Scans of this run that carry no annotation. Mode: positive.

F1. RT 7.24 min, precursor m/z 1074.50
(942.1862,421)
(1035.7264,552)
(1037.3542,442)
(1050.5411,1000)
(1051.0951,667)
(1054.9531,673)
(1055.1234,557)
(1056.2522,446)
(1057.3265,780)
(1058.5300,843)
(1059.1595,335)
(1059.6146,446)
(1061.4911,782)
(1061.6935,782)
(1062.6805,335)
(1063.4198,335)
(1063.5294,447)
(1063.7087,733)
(1066.3436,448)
(1067.3745,339)
(1071.7163,673)
(1072.7753,449)

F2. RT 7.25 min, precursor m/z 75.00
(50.0153,20)
(51.0220,81)
(53.0008,158)
(55.0519,35)
(58.0298,43)
(59.0486,1000)
(60.0515,142)
(60.0787,44)
(61.0405,111)
(65.0375,23)
(67.0547,16)
(69.0427,283)
(70.0644,16)
(72.0476,16)
(72.0781,56)

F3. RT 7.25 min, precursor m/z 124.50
(58.0645,878)
(59.0483,323)
(59.0710,251)
(65.0353,146)
(70.0649,168)
(72.0797,162)
(73.0638,243)
(77.0385,143)
(79.0517,106)
(81.0677,110)
(91.0519,186)
(93.0570,153)
(100.0753,71)
(109.0102,67)
(111.0811,68)
(114.0886,69)
(117.0638,83)
(118.0851,1000)
(119.0894,108)
(120.0835,71)
(121.0277,112)
(122.0958,79)

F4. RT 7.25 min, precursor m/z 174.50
(77.0372,123)
(79.0538,125)
(84.0812,122)
(84.9594,150)
(91.0521,141)
(103.0465,125)
(105.0687,99)
(107.0470,132)
(110.0705,267)
(115.0529,132)
(118.0836,95)
(123.0412,95)
(129.0700,108)
(135.0436,143)
(135.0994,109)
(138.0656,1000)
(139.0670,94)
(149.0225,331)
(162.1128,323)
(163.0389,105)
(163.0675,100)
(169.0942,94)

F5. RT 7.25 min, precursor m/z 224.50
(85.0270,861)
(91.0526,178)
(93.0693,204)
(118.0651,215)
(129.0704,209)
(130.0642,207)
(131.0769,178)
(144.0807,194)
(145.1008,266)
(146.0606,325)
(147.0749,199)
(149.0225,903)
(159.0661,253)
(165.0541,327)
(177.0547,192)
(187.0946,462)
(188.0698,562)
(203.0530,198)
(205.1589,1000)
(219.1744,281)
(220.1787,244)
(222.1133,211)

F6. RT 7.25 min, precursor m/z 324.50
(89.0594,551)
(133.0865,1000)
(143.0749,228)
(177.1136,658)
(191.0986,203)
(195.1119,292)
(221.1356,271)
(247.1396,203)
(265.1475,231)
(271.1183,226)
(283.1753,374)
(297.1866,415)
(301.1415,339)
(303.0696,200)
(305.0972,271)
(305.1511,350)
(311.0995,202)
(315.1464,237)
(317.1226,293)
(318.1903,302)
(319.1363,238)
(321.1278,270)

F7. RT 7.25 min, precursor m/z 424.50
(87.0436,20)
(89.0587,26)
(111.0437,15)
(133.0865,37)
(155.0701,17)
(177.1125,19)
(195.1223,14)
(261.1340,17)
(295.1070,15)
(305.1663,15)
(395.2315,13)
(401.2557,25)
(404.2057,21)
(407.1671,19)
(409.1845,1000)
(410.1909,340)
(411.2200,431)
(412.2289,107)
(413.2291,26)
(416.2889,22)
(419.2669,30)
(420.2700,19)

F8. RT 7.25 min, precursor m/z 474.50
(190.1221,123)
(221.0832,103)
(341.0165,360)
(342.0184,130)
(369.1200,121)
(429.0883,250)
(430.0858,102)
(445.1159,345)
(445.2745,401)
(446.1207,168)
(451.1756,283)
(453.2419,230)
(455.2352,205)
(457.2196,109)
(462.2880,167)
(463.1484,217)
(463.2893,1000)
(464.2897,361)
(467.2331,195)
(468.2513,114)
(469.2038,242)
(472.2662,125)

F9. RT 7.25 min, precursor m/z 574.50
(133.0840,123)
(487.2770,118)
(551.2162,116)
(551.3022,155)
(553.2342,558)
(554.2544,123)
(555.2360,1000)
(556.2372,231)
(557.2476,384)
(559.2900,230)
(560.2910,171)
(561.3030,651)
(562.3010,211)
(564.3181,231)
(565.2213,122)
(567.2147,177)
(569.2227,851)
(570.2266,158)
(570.3275,130)
(571.2284,362)
(572.2368,131)
(572.3416,370)

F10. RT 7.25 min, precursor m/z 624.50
(221.0842,79)
(355.0721,154)
(356.0656,64)
(531.3149,78)
(553.2935,66)
(601.2548,220)
(608.3096,62)
(609.3257,109)
(610.1855,422)
(610.3088,174)
(611.1851,242)
(611.3201,68)
(612.1898,148)
(612.3425,99)
(613.2465,449)
(613.3505,63)
(614.2360,116)
(614.3568,106)
(615.2523,216)
(616.3731,1000)
(617.3742,422)
(618.3728,137)

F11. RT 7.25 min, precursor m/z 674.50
(429.0885,75)
(616.3636,106)
(650.3091,62)
(652.3733,166)
(653.3562,105)
(654.3292,1000)
(655.2404,84)
(655.3289,456)
(656.3559,646)
(657.3583,515)
(658.3367,112)
(659.2816,124)
(660.2776,59)
(661.2693,71)
(666.3320,90)
(668.3473,170)
(669.3634,78)
(670.3425,449)
(671.2593,133)
(671.3347,84)
(671.3903,64)
(672.3401,576)

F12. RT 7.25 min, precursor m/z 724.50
(624.3771,443)
(642.3902,723)
(643.3831,453)
(664.3683,475)
(684.4048,481)
(701.2776,787)
(703.3046,912)
(704.2847,456)
(705.4045,630)
(707.2761,425)
(707.4071,615)
(708.3772,521)
(709.4413,838)
(710.4059,630)
(711.2736,443)
(711.4338,443)
(712.3372,807)
(713.4124,428)
(715.3214,618)
(717.2966,1000)
(721.3934,829)
(722.3978,399)

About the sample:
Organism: Homo sapiens
Instrument: TripleTOF 5600+
Clinical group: NASH with hepatocellular carcinoma
Method: SWATH positive mode
Material: serum
Study: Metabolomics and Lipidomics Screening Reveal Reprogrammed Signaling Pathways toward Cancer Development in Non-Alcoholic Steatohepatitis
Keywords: NASH, HCC, Cancer, Metabolomics
Repository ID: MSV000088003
